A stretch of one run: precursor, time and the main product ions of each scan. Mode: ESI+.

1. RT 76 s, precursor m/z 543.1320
Mass;Intensity
543.1321;100
438.8458;4
389.8814;4
358.8987;4
344.9879;4
305.8902;9
290.8462;4
283.9962;6
270.9841;5
203.9802;4
124.9202;5
124.9060;6
122.9248;16
62.9839;7

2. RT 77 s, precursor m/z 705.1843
Mass;Intensity
705.1812;100
543.1387;18
484.9014;15
471.0459;10
434.8912;11
322.9873;11
317.9370;11
264.9266;11
258.9046;13
234.9281;10
206.8826;11
196.9871;18
124.9212;13
122.9244;48

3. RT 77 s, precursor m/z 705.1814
Mass;Intensity
705.1871;100
617.1002;7
575.1102;7
543.1360;18
491.9514;7
423.8912;8
414.9190;10
315.8938;7
312.9694;7
258.8990;7
206.8867;12
166.9512;7
122.9433;7
122.9242;31

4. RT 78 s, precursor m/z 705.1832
Mass;Intensity
705.1860;100
555.0142;7
543.1335;19
432.8777;8
368.9297;7
302.9121;9
285.0151;7
274.8788;8
223.0276;8
212.9542;7
196.9594;10
190.9150;15
122.9570;11
122.9246;30

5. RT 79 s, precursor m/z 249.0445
Mass;Intensity
189.0231;31
185.0319;16
177.0222;32
173.0277;17
161.0272;45
147.0136;100
143.0190;68
137.0303;26
131.0190;31
129.0032;81
123.0033;18
119.0189;24
113.0086;37
101.0076;73

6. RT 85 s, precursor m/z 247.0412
Mass;Intensity
247.0402;100
229.0331;68
189.0226;20
167.0290;14
160.0217;10
157.0205;9
143.0177;27
139.0016;10
131.0388;11
129.0037;12
120.0173;14
117.1246;11
98.8766;9
96.9882;9

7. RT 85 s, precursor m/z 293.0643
Mass;Intensity
213.0432;59
205.0438;50
196.0394;47
176.0330;68
173.0288;100
137.0220;95
131.0184;95
126.0179;46
122.0110;61
119.0185;47
117.0190;50
101.0076;81
98.0110;46
95.0073;49

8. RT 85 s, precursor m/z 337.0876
Mass;Intensity
229.0179;44
218.0242;47
217.0199;100
174.0329;32
159.0130;84
155.0185;48
145.0329;38
143.0171;57
131.0166;46
127.0235;49
123.0044;56
113.0070;93
101.0082;67
82.9974;78

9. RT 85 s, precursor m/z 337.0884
Mass;Intensity
231.0343;37
229.0200;28
219.0345;55
217.0188;100
199.0071;23
173.0304;26
155.0174;28
131.0183;62
127.0233;24
123.0033;21
113.0079;77
101.0067;28
98.9190;22
82.9984;85

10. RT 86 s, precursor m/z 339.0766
Mass;Intensity
231.0348;21
220.0366;40
219.0353;100
217.0216;28
177.0277;18
173.0290;30
159.0137;35
132.0201;18
131.0178;25
127.0241;20
123.0029;20
119.0203;18
113.0075;28
101.0078;50

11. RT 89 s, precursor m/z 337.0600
Mass;Intensity
248.0262;34
229.0175;63
219.0348;58
217.0190;100
183.0491;33
173.0276;34
171.0157;42
155.0192;49
143.0171;37
127.0235;62
119.0182;52
113.0083;92
101.0095;53
82.9969;51

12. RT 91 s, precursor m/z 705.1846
Mass;Intensity
705.1913;100
547.1580;9
545.1279;10
543.1318;29
527.1545;11
527.1160;9
365.0897;16
345.0244;8
342.9519;8
337.0159;10
262.9181;9
246.0555;14
245.0495;16
181.9738;9

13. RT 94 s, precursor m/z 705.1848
Mass;Intensity
705.1895;100
634.1909;9
605.8708;14
545.1360;13
543.1300;19
526.9644;9
512.9200;11
426.1202;10
301.0060;9
271.9895;14
252.0014;9
246.0477;10
245.0415;9
244.7796;9

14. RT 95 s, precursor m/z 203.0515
Mass;Intensity
203.0515;100
158.0804;18
126.0494;13
120.0815;11
102.0879;9
98.0602;8
94.0649;10
85.0666;12
85.0276;10
80.0498;11
75.0445;10
59.0497;13
57.0389;12
55.0537;16

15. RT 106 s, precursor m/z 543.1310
Mass;Intensity
543.1306;100
436.0328;8
398.0490;8
382.0221;10
307.0118;9
281.9468;7
280.0485;14
276.0070;12
259.0003;7
233.9856;11
171.9867;10
155.0168;12
144.9621;7
135.9522;7

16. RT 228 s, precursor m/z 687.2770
Mass;Intensity
424.0223;4
389.4617;6
303.1178;4
207.1037;11
206.1376;6
206.0952;8
205.0957;74
189.0718;9
188.0711;100
188.0453;7
184.9898;7
170.0587;14
146.0603;5
112.1424;6

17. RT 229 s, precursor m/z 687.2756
Mass;Intensity
523.1118;4
483.1097;4
283.0376;4
206.0969;18
205.0972;100
189.0731;5
188.1005;4
188.0696;85
187.9000;4
159.0910;5
146.0613;14
137.0576;4
132.0843;5
51.0726;7

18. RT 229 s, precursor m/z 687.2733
Mass;Intensity
439.8732;3
408.0054;3
207.1005;3
206.0959;9
205.1280;4
205.0971;100
189.0922;3
189.0716;12
188.0706;78
146.0600;4
144.0806;3
142.0676;2
137.0547;2

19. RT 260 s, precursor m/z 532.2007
Mass;Intensity
354.1220;11
353.1219;17
317.1065;17
293.0940;9
257.0796;8
239.0696;7
226.9101;7
215.0709;13
214.0707;6
206.0534;8
191.0688;100
176.0483;8
146.0701;8
85.0278;15

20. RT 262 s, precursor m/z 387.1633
Mass;Intensity
387.1634;100
385.2857;9
295.0760;7
288.0617;12
267.0641;7
169.9918;4

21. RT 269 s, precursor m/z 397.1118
Mass;Intensity
281.0160;7
235.0584;15
230.1129;5
218.0539;8
217.0947;5
217.0508;23
191.0575;4
190.0562;26
189.0547;100
153.0949;7
149.1274;11
131.0465;5
85.0659;7

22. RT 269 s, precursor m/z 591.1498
Mass;Intensity
439.0974;9
421.0868;14
302.0728;14
301.0723;42
299.0579;11
291.0915;13
283.1379;15
283.1078;11
283.0577;17
195.0442;10
179.0361;13
163.0376;29
139.0393;100
123.0453;22

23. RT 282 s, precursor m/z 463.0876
Mass;Intensity
463.0862;10
445.0660;5
361.9832;7
288.0543;15
287.0545;100
217.0117;5
170.9852;6
167.0313;5
165.0234;5
145.0499;9
137.0211;5
124.0462;6
123.0436;11
81.0336;5

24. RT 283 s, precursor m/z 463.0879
Mass;Intensity
463.0889;21
288.0530;14
287.1074;4
287.0547;100
231.0607;5
231.0268;5
213.0564;5
205.0517;5
177.0208;4
151.0354;5
138.0228;4
137.0244;6
128.0390;5
123.0434;7

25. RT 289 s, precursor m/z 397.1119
Mass;Intensity
395.1342;5
237.0652;3
236.0614;24
235.0593;100
217.0744;3
204.0432;3
193.0443;6
191.0718;4
190.0623;6
176.0454;3
163.0793;3
151.0390;11
135.8403;3
109.1037;3

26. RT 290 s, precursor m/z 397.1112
Mass;Intensity
237.0648;2
236.0647;15
235.0595;100
217.0484;8
193.0494;5
192.9945;2
191.0722;5
190.0622;10
161.0590;5
151.0420;8
150.0618;3
135.0790;2
83.0480;2
68.9951;2

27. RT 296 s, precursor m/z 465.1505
Mass;Intensity
316.0718;11
303.0853;100
287.0499;16
286.0466;10
189.0581;11
179.0312;9
171.0281;10
165.0528;10
153.0181;10
151.0380;66
149.0238;10
124.0502;8
123.0449;44
84.0816;9

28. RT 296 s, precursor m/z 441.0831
Mass;Intensity
421.3455;7
333.0454;6
331.0504;11
287.0515;8
271.0609;28
203.0713;8
197.0590;7
187.0478;8
179.0370;12
154.0209;14
153.0191;100
150.0560;8
97.0249;8
81.8827;11

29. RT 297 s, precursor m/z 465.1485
Mass;Intensity
304.0854;15
303.0894;100
303.0490;21
215.0718;14
209.0709;12
205.0475;12
167.0414;10
165.0551;10
161.0589;10
152.0420;19
151.0368;91
135.0417;10
117.0839;13
117.0650;9

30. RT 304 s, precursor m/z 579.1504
Mass;Intensity
291.0865;24
289.0725;19
287.0517;19
275.0551;21
271.0600;27
257.0479;12
201.0527;14
173.0591;16
167.0702;100
163.0381;44
139.0768;11
135.0457;12
127.0376;40
123.0452;14

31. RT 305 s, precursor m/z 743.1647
Mass;Intensity
444.0927;28
443.0872;16
421.0882;23
301.0711;59
299.0478;27
286.0813;14
283.0599;38
256.0811;15
163.0390;43
161.0583;14
151.0386;34
140.0434;14
139.0379;100
123.0444;20

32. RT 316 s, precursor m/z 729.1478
Mass;Intensity
420.0710;13
411.1066;32
409.0826;14
407.0741;15
314.0717;15
287.0560;26
271.0563;31
259.0623;13
247.0580;30
163.0392;19
154.0210;30
153.0185;100
127.0376;19
123.0443;14

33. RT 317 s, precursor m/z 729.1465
Mass;Intensity
411.1106;26
409.0917;13
291.0889;13
289.0727;15
287.0529;20
283.0592;18
271.0620;45
259.0569;13
247.0612;42
245.0443;18
153.0167;100
139.0395;18
135.0448;12
127.0373;14

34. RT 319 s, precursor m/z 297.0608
Mass;Intensity
278.9836;5
236.9671;5
218.0121;5
157.9691;8
153.0198;100
131.0834;8
125.0382;7
123.0798;10
119.0501;8
97.0278;8
84.9597;6
81.0312;6
79.0184;21
53.0430;9

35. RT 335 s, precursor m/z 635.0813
Mass;Intensity
635.0830;15
500.0434;13
497.0490;20
485.0407;14
483.0398;29
482.0291;30
345.0034;48
343.9987;100
317.0084;23
314.9964;15
302.9926;14
210.9704;22
139.0403;14
123.0448;31

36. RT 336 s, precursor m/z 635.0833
Mass;Intensity
497.0587;22
483.0409;31
482.0249;30
376.0138;13
375.0147;11
363.0179;9
346.0074;16
345.0046;77
343.9971;100
343.0494;9
317.0196;12
314.9945;12
210.9673;10
194.9718;9

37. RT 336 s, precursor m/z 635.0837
Mass;Intensity
500.0393;11
497.0570;23
484.0358;19
483.0314;17
482.0257;14
357.0091;15
346.0015;16
345.0035;62
343.9979;100
330.9914;14
329.0122;11
326.9933;15
314.9917;19
301.9853;15

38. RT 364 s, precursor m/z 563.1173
Mass;Intensity
563.1160;20
411.1053;17
393.0971;65
271.0594;47
260.0858;13
259.0591;100
257.0426;18
189.0543;16
187.0765;14
167.0514;13
163.0410;22
153.0197;31
124.0477;21
123.0431;39

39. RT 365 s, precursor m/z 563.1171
Mass;Intensity
411.1063;13
411.0576;13
394.0957;12
393.0976;89
271.0605;27
261.0650;16
259.0588;100
190.0576;10
189.0542;18
189.0165;15
187.0414;12
163.0382;38
153.0204;18
123.0428;10

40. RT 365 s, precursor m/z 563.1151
Mass;Intensity
563.1182;58
411.1124;28
394.1028;27
393.0950;82
271.0591;39
259.0603;100
241.0490;18
227.0336;11
213.0553;12
185.0557;11
163.0383;16
161.0233;13
153.0145;17
123.0450;52

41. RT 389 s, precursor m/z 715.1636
Mass;Intensity
715.1698;50
427.1039;45
409.0964;39
289.0699;63
287.0522;27
275.0533;29
259.0604;25
258.0471;20
247.0577;38
215.0300;22
163.0397;34
139.0384;44
127.0375;100
123.0430;55

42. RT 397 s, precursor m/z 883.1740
Mass;Intensity
563.1285;8
441.0720;8
410.0905;12
409.0887;21
393.0959;13
303.0538;7
299.0516;8
287.0506;11
271.0596;47
259.0586;17
154.0204;18
153.0188;100
151.0377;10
123.0443;18

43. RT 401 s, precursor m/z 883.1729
Mass;Intensity
563.1151;12
441.0788;8
410.0936;8
409.0920;25
393.0971;11
303.0490;11
287.0551;14
283.0601;10
271.0603;58
259.0597;13
247.0599;14
154.0216;20
153.0183;100
123.0435;16

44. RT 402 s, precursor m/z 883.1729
Mass;Intensity
563.1205;9
409.0927;24
393.0972;8
303.0488;9
287.0557;17
283.0608;13
271.0601;55
259.0604;16
247.0604;9
154.0198;9
153.0179;100
151.0379;12
139.0385;9
123.0440;21

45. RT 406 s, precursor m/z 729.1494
Mass;Intensity
493.1117;11
405.1004;10
313.0686;13
299.0536;16
289.0688;11
287.0557;15
271.0574;22
247.0575;24
245.0394;14
163.0374;17
153.0171;100
151.0388;12
139.0435;10
123.0436;15

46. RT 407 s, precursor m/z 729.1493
Mass;Intensity
559.1216;19
410.1412;13
409.0971;12
289.0685;16
287.0516;32
247.0644;28
232.0718;11
229.0532;12
167.0328;11
163.0403;35
153.0178;100
139.0381;14
131.0515;10
123.0432;21

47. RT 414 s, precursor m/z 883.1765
Mass;Intensity
573.0984;13
443.0967;14
441.0807;14
409.0885;24
303.0460;16
289.0723;17
287.0542;34
271.0625;87
259.0583;32
247.0570;14
154.0184;19
153.0174;100
139.0390;14
123.0432;21

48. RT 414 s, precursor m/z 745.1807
Mass;Intensity
457.1176;35
409.0878;31
289.0726;51
287.0545;36
275.0521;27
273.0780;18
271.0600;24
247.0617;32
167.0324;31
163.0395;51
151.0399;44
139.0370;39
127.0385;100
123.0451;31

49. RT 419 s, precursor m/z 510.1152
Mass;Intensity
349.0829;12
301.0699;16
282.0511;15
273.0580;28
259.0555;12
222.0386;10
206.0386;10
203.0322;13
153.0526;25
153.0177;100
139.0397;17
127.0385;16
123.0444;60
84.9826;10

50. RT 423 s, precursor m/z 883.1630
Mass;Intensity
883.1753;10
441.0865;15
410.0879;10
409.0912;25
393.0925;9
295.0571;11
283.0619;10
272.0638;11
271.0582;27
259.0588;14
154.0215;13
153.0175;100
139.0404;14
123.0439;24

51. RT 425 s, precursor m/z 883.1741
Mass;Intensity
883.1715;11
564.1330;13
442.0947;8
441.0814;15
409.0908;11
393.1065;10
283.0577;16
271.0617;24
247.0909;9
247.0561;9
154.0206;11
153.0171;100
139.0388;15
134.8419;9

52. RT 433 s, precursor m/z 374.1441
Mass;Intensity
196.0688;7
195.1094;4
195.0667;22
182.0919;5
178.0547;4
177.0523;11
163.0603;4
150.0281;7
149.0228;100
145.0482;3
138.9066;5
85.0478;4
73.0283;4
69.0352;7

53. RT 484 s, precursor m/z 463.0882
Mass;Intensity
332.0721;8
329.0587;11
303.0499;60
288.0600;9
287.0547;100
229.0495;6
228.0605;7
225.0956;9
165.0883;7
154.0356;7
113.0225;11
97.0299;9
95.0123;11
85.0312;10

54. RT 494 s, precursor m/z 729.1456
Mass;Intensity
449.0790;10
425.0828;16
415.0886;9
332.0803;9
314.0767;13
299.0573;17
288.0602;14
287.0557;35
247.0630;10
245.0466;22
154.0213;22
153.0179;100
127.0369;23
123.0457;33

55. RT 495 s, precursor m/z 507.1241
Mass;Intensity
507.1304;30
435.0710;9
346.0799;19
345.0765;100
344.8592;7
317.0822;35
308.0479;5
273.0729;7
235.0213;9
228.0725;8
221.0939;10
212.0442;7
205.0456;7
166.0499;11

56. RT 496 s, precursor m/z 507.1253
Mass;Intensity
429.2970;6
413.7479;8
355.0736;5
347.1343;5
347.0819;6
346.1087;15
346.0752;25
345.0748;100
318.0853;8
317.0800;55
231.0630;9
229.0504;6
153.0200;7
127.0406;5

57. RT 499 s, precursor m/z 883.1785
Mass;Intensity
441.0842;26
355.0412;10
332.0431;10
288.0580;10
287.0549;16
271.0590;35
249.0663;9
248.0616;9
247.0585;14
234.9188;10
154.0204;12
153.0183;100
151.0389;9
123.0440;31

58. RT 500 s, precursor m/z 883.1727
Mass;Intensity
883.1688;11
441.0820;23
331.0465;10
299.0575;15
283.0586;11
272.0627;10
271.0594;44
248.0606;10
247.0603;35
163.0384;10
154.0216;15
153.0184;100
151.0381;13
123.0433;45

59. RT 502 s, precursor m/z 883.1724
Mass;Intensity
442.0833;8
441.0812;30
421.0917;8
331.0457;8
303.0518;9
295.0612;8
272.0628;16
271.0599;48
248.0592;8
247.0593;30
163.0374;9
154.0222;9
153.0173;100
123.0437;43

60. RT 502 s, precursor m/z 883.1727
Mass;Intensity
883.1752;14
441.0807;24
331.0476;9
295.0609;12
287.0550;11
283.0631;8
272.0663;13
271.0594;70
247.0592;32
229.0501;8
179.0328;8
153.0178;100
151.0394;14
123.0440;31

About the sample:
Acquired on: Bruker Daltonics maXis series
Sample: method: concentrated injection, positive mode; run type: pooled QC
Study: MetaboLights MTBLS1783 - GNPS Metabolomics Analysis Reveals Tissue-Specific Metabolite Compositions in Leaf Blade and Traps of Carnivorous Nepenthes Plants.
